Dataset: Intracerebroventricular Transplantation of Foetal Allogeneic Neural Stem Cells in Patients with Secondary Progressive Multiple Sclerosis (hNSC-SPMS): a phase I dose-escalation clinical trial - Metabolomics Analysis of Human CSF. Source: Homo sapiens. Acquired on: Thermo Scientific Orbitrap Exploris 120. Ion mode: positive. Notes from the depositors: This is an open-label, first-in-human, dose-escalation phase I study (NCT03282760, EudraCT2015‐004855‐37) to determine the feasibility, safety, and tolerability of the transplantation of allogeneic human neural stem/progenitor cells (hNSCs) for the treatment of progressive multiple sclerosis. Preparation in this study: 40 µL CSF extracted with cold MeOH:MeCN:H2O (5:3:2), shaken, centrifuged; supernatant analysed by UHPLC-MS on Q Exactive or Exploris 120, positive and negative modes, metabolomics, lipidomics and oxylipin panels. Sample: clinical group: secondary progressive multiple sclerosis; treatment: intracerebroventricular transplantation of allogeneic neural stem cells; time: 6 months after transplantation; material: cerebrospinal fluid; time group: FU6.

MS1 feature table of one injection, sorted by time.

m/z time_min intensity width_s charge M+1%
141.102 0.71 6.1e4 1 - -
158.154 0.71 6.1e4 26 - -
285.206 0.71 5.7e4 3 - -
120.081 0.71 6.0e5 1 - -
173.078 0.71 5.9e5 1 - -
271.227 0.71 5.8e5 84 1 21
250.038 0.71 5.3e5 1 - -
144.066 0.71 5.3e5 2 - -
96.045 0.71 3.2e5 2 - -
114.055 0.71 3.2e5 2 - -
141.959 0.71 3.1e5 1 - -
182.985 0.71 2.7e5 1 - -
242.982 0.71 2.5e5 1 - -
159.969 0.71 1.7e5 1 - -
128.071 0.71 1.5e5 68 - -
146.081 0.71 1.5e5 2 - -
143.034 0.71 1.2e5 68 - -
158.081 0.71 1.0e5 4 - -
168.064 0.71 1.0e5 2 - -
118.050 0.71 9.9e4 3 - -
213.076 0.71 8.1e4 27 - -
193.959 0.71 7.9e4 3 - -
155.070 0.71 7.1e4 5 - -
142.086 0.71 6.0e4 3 - -
231.084 0.72 6.7e5 2 - -
135.003 0.72 5.4e5 2 - -
132.987 0.72 4.5e5 1 - -
100.076 0.72 3.4e5 68 - -
265.998 0.72 3.2e5 1 - -
426.218 0.72 2.5e5 2 - -
172.977 0.72 1.7e5 1 - -
216.923 0.72 1.6e5 1 - -
210.050 0.72 1.2e5 1 - -
272.020 0.72 1.1e5 1 - -
136.062 0.72 1.1e5 78 - -
151.035 0.72 1.0e5 3 - -
267.995 0.72 8.8e4 1 - -
249.045 0.72 7.9e4 3 - -
233.982 0.72 7.4e4 2 - -
295.227 0.72 6.4e4 44 - -
383.116 0.72 3.8e5 2 - -
195.123 0.72 2.1e5 2 - -
297.242 0.72 2.0e5 86 - -
492.846 0.72 8.2e4 2 - -
200.859 0.72 7.4e4 4 - -
380.923 0.72 6.1e4 2 - -
306.958 0.72 5.3e4 1 - -
181.072 0.73 5.2e5 4 1 7
285.242 0.73 1.4e5 11 - -
494.843 0.73 1.0e5 2 - -
372.738 0.73 8.5e4 4 - -
239.149 0.73 7.6e4 4 - -
595.156 0.73 6.7e4 27 - -
316.776 0.73 6.5e4 4 - -
432.694 0.73 4.8e4 4 - -
477.146 0.73 2.3e5 11 1 32
261.131 0.73 2.3e5 3 - -
496.840 0.73 6.6e4 2 - -
405.107 0.73 4.6e4 12 - -
275.110 0.74 9.0e4 3 - -
582.208 0.74 9.0e4 4 1 52
374.735 0.74 7.2e4 4 - -
312.782 0.74 5.8e4 4 - -
441.189 0.74 5.7e4 2 - -
205.097 0.74 1.2e5 4 - -
185.128 0.75 2.4e5 3 1 9
476.322 0.75 1.0e5 4 1 23
449.294 0.75 8.3e4 3 - -
656.226 0.75 5.2e4 4 1 59
430.697 0.75 5.1e4 4 - -
170.970 0.75 5.2e4 4 - -
125.071 0.77 7.7e4 3 - -
99.512 0.77 3.4e5 2 - -
147.003 0.77 9.9e4 2 - -
384.691 0.77 5.9e4 5 - -
204.961 0.77 5.4e4 2 - -
266.776 0.78 1.0e5 5 - -
326.732 0.78 8.7e4 5 - -
594.158 0.78 8.0e4 68 - -
236.998 0.78 6.8e5 4 1 7
208.818 0.78 1.4e5 6 - -
206.820 0.78 1.3e5 5 - -
324.735 0.78 1.2e5 6 - -
382.693 0.78 8.2e4 5 - -
173.957 0.78 7.3e4 7 - -
213.983 0.78 7.0e4 7 - -
173.960 0.79 1.1e5 8 - -
316.939 0.79 9.7e4 3 - -
264.779 0.79 8.5e4 5 - -
258.980 0.79 2.5e5 3 - -
189.888 0.79 1.0e5 6 - -
322.738 0.79 8.0e4 6 - -
191.885 0.79 7.0e4 5 - -
178.949 0.79 4.5e4 6 - -
170.961 0.80 1.7e5 8 - -
175.954 0.80 6.8e4 9 - -
189.972 0.80 5.8e4 6 - -
268.773 0.80 4.8e4 5 - -
131.930 0.80 5.5e5 9 - -
149.940 0.80 4.5e5 9 - -
